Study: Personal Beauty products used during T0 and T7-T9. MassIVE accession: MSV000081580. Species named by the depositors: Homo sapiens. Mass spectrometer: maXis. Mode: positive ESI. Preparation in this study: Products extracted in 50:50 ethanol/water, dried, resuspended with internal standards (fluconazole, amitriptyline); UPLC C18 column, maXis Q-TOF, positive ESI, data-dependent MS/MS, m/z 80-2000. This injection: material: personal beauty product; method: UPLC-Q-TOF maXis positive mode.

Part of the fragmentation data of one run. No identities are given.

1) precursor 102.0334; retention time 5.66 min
{79.017: 39, 84.959: 37, 88.022: 100, 95.033: 39, 97.029: 93}

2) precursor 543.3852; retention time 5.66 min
{168.035: 13, 211.126: 14, 255.003: 14, 283.188: 100, 284.187: 39, 287.211: 14, 339.851: 15, 365.138: 12, 372.161: 15, 393.809: 13, 451.172: 22, 452.123: 21, 505.294: 20, 507.495: 14, 507.531: 16, 512.001: 15, 518.993: 12, 541.241: 14}

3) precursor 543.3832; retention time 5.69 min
{116.079: 22, 173.077: 20, 266.082: 34, 271.142: 23, 283.188: 100, 284.202: 33, 287.187: 25, 315.132: 20, 321.142: 23, 345.185: 23, 351.247: 30, 372.126: 19, 395.132: 26, 482.188: 22, 507.495: 45, 519.205: 22, 521.273: 21, 526.515: 27}

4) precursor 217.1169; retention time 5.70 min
{85.028: 10, 104.078: 15, 106.081: 13, 120.150: 9, 133.923: 9, 138.999: 5, 147.889: 14, 155.146: 11, 156.002: 10, 175.157: 12, 181.076: 12, 188.802: 13, 193.168: 13, 199.098: 10, 203.115: 14, 217.117: 100}

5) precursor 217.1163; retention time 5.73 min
{81.069: 46, 85.098: 33, 104.068: 42, 137.128: 42, 155.147: 100, 156.144: 53, 176.163: 31, 199.166: 44}

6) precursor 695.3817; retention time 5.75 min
{148.988: 68, 150.983: 3, 166.999: 4, 354.229: 3, 356.228: 3, 359.187: 100, 360.188: 17, 361.185: 6}

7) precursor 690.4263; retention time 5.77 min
{144.032: 7, 148.986: 15, 211.206: 9, 266.127: 2, 354.231: 100, 355.235: 16, 355.300: 2, 356.229: 6, 359.186: 9}

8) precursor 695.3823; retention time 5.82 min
{148.988: 55, 150.983: 2, 354.231: 3, 359.188: 100, 360.189: 20, 361.184: 7}

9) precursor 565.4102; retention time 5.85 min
{95.084: 12, 97.104: 14, 109.102: 12, 114.090: 13, 127.150: 15, 196.866: 12, 211.204: 100, 211.233: 11, 212.206: 25, 231.192: 14, 247.228: 13, 263.239: 11, 332.926: 11, 337.221: 11, 393.292: 12, 472.402: 13, 498.585: 15, 508.551: 13}

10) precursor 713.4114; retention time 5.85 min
{148.987: 44, 149.991: 5, 167.004: 6, 193.198: 4, 267.160: 5, 303.184: 7, 308.956: 12, 356.236: 5, 359.187: 100, 360.187: 25, 361.182: 9, 375.149: 5, 381.168: 10, 393.158: 14, 411.167: 5, 501.147: 10, 503.148: 4, 711.349: 15}

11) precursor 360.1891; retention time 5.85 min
{109.015: 4, 147.160: 3, 148.964: 4, 148.987: 100, 149.992: 7, 150.986: 11, 166.994: 8, 183.115: 5, 232.073: 3, 233.076: 5, 264.942: 3, 360.185: 5}

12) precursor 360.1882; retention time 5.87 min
{129.090: 3, 135.039: 3, 148.988: 100, 149.990: 12, 150.953: 3, 150.985: 9, 151.012: 6, 166.999: 8, 167.999: 3, 212.206: 3, 217.192: 3, 219.822: 2, 230.220: 3, 233.191: 4, 250.083: 2, 318.280: 3, 341.244: 3, 360.191: 6}
